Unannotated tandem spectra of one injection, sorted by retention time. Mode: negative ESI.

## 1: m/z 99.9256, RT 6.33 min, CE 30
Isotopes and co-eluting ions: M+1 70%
99.9256: 999
83.9314: 21
83.9251: 6
89.9080: 5

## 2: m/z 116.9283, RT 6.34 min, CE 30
116.9284: 999
99.9257: 17

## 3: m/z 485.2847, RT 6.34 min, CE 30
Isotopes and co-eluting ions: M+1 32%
485.2813: 999
100.9334: 232
116.9283: 214
53.9213: 43
101.9338: 11
117.9285: 7
392.7578: 7
73.0041: 6
146.1535: 6
116.8362: 6

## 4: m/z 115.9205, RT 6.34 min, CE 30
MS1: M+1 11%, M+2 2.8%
115.9204: 999
99.9256: 30

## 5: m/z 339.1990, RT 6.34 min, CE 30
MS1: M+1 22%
339.1986: 999
146.9388: 6
163.1129: 6
257.3124: 5

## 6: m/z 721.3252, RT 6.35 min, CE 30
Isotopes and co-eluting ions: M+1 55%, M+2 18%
116.9283: 999
721.3238: 452
184.9544: 158
198.9337: 153
256.9390: 128
641.3152: 107
126.9490: 98
255.2325: 91
100.9334: 91
685.3026: 77
703.3147: 75
154.9436: 64
142.9441: 60
623.3034: 50
274.9507: 47
212.9487: 47
555.3114: 43
194.9390: 41
170.9386: 37
545.2907: 26
511.2893: 26
495.2918: 26
527.2794: 23
117.9286: 23
513.3007: 23
186.9341: 21
682.6320: 21
167.9514: 21

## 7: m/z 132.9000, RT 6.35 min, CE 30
115.9204: 999
132.9001: 410
100.9334: 216
116.9205: 27

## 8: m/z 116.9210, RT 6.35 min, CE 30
99.9256: 999

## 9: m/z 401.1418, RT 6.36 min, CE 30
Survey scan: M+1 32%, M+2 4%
99.9256: 999
100.9334: 625
116.9283: 552
401.1399: 254
365.1212: 147
126.9491: 94
84.9386: 92
127.9570: 77
253.0169: 74
383.1308: 71
235.0064: 65
128.9650: 52
275.0374: 35
211.0060: 34
212.9856: 33
266.0251: 33
293.0493: 31
292.0393: 30
114.9490: 26
233.9985: 26
171.9464: 25
142.9437: 23
252.0088: 22
306.0538: 22
112.9334: 21
296.0488: 20
194.9745: 20
339.1405: 19

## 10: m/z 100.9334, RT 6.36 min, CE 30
100.9334: 999
99.9257: 11

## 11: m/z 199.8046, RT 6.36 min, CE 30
199.8046: 999
162.8389: 484
164.8359: 383
99.9258: 38
79.9579: 21
51.9713: 20

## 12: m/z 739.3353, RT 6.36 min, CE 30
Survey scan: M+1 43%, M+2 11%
116.9283: 999
279.2325: 922
280.2354: 187
152.9958: 103
458.2668: 61
721.3234: 55
117.9295: 29
279.2728: 27
99.9259: 27
692.6530: 25
279.1923: 22
100.9332: 19
104.0055: 17
107.9656: 17
671.8563: 16
441.2085: 15
139.9751: 14

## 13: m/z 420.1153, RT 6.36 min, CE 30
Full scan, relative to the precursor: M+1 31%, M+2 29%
118.8995: 999
283.2633: 233
284.2676: 92
103.9124: 72
384.1413: 72
420.1147: 65
119.9078: 42
135.9023: 37
152.9959: 34
384.2557: 32
99.9260: 21
141.9363: 18
155.9521: 16
190.9207: 13

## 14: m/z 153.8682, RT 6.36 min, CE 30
153.8682: 999
153.9010: 6
153.8353: 6

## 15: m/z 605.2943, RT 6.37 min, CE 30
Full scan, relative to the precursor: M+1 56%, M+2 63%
551.3067: 999
393.1940: 888
116.9282: 115
552.3074: 104
394.1966: 73
531.3693: 45
465.3099: 24
493.2271: 22
551.3970: 22
175.0401: 20
530.3906: 18
570.1061: 17
279.2329: 16
128.0103: 16
587.4345: 13
587.2656: 13
238.7443: 12
145.0296: 12

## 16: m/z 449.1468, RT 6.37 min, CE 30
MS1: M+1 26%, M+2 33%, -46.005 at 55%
74.0247: 999
191.0126: 999
96.9603: 992
307.0986: 957
209.0119: 934
102.9331: 907
315.1621: 898
313.1468: 886
231.0665: 881
311.1284: 869
191.0360: 826
205.0527: 826
309.1178: 810
221.0824: 752
164.0718: 736
244.7779: 735
381.3320: 733
203.0378: 689

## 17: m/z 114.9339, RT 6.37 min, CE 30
114.9338: 999
99.9257: 85
97.9310: 17

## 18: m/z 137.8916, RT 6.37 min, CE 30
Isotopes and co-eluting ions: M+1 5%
137.8914: 999
136.8916: 44
137.9194: 7
138.0192: 7

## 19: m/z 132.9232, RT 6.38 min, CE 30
115.9204: 999
132.9230: 427
100.9334: 222
116.9203: 28

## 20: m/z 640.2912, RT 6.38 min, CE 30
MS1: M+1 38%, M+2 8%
116.9282: 999
117.9283: 14

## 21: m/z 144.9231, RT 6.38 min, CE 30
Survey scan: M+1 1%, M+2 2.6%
100.9334: 999
144.9231: 18
101.9336: 16
116.9283: 10

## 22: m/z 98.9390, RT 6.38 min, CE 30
98.9389: 999
97.9312: 14

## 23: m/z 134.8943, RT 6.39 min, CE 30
134.8943: 999
134.8661: 20
134.9215: 7

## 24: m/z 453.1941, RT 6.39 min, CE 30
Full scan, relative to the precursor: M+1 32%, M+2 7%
172.9543: 999
100.9333: 875
154.9438: 833
116.9282: 790
279.2321: 88
71.0137: 70
110.9542: 55
379.1570: 55
407.2792: 54
363.1619: 54
144.9596: 30
126.9491: 30
128.9648: 28
173.9539: 23
453.1945: 21
99.9258: 20
117.9283: 19
155.9430: 16
142.9436: 14
435.1819: 12
101.9336: 12
361.1458: 12

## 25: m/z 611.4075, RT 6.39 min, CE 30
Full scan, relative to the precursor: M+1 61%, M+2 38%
564.5317: 999
116.9284: 754
100.9336: 632
465.3046: 627
200.8592: 477
565.5374: 443
310.3113: 368
227.0336: 360
202.2308: 350
313.2396: 335
236.9265: 323
403.9962: 280

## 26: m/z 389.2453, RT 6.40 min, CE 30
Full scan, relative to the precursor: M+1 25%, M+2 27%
371.2956: 999
359.2951: 587
130.0870: 454
331.2638: 384
253.2153: 289
147.1728: 224

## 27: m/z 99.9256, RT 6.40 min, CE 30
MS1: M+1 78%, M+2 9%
99.9256: 999
83.9310: 23

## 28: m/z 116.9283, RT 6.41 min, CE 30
116.9283: 999
99.9257: 15

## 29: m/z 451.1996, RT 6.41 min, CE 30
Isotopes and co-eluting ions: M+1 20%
170.9599: 999
98.9390: 836
152.9495: 815
114.9339: 781
279.2319: 80
71.0137: 68
108.9596: 55
361.1678: 50
433.2635: 47
377.1610: 46
405.2639: 35
124.9548: 34
255.2330: 33
126.9706: 32
142.9654: 29
97.9319: 28
100.9337: 24
116.9284: 15
433.1963: 13
82.9443: 13
140.9497: 12
383.3526: 12
96.9603: 11
393.1936: 11

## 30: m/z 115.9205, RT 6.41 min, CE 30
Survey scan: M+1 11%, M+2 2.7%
115.9204: 999
99.9256: 37

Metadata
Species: Mus musculus
Instrument: Thermo Orbitrap Exploris 120
Study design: Young mice were gavaged with sodium fluoride at low or high dose or with saline for 8 weeks to test how fluoride affects the intestinal barrier and gut microbiota. Ileal contents were profiled by untargeted metabolomics to link metabolite changes to barrier and cytoskeleton effects.
Preparation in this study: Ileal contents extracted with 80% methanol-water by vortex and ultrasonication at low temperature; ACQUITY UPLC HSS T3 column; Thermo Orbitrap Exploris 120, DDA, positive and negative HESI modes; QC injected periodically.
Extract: 80% methanol-water
Dose: 0 mg/kg
Strain: C57BL/6J
Material: ileal contents
Time: 8 weeks
Treatment: saline control (gavage)
Data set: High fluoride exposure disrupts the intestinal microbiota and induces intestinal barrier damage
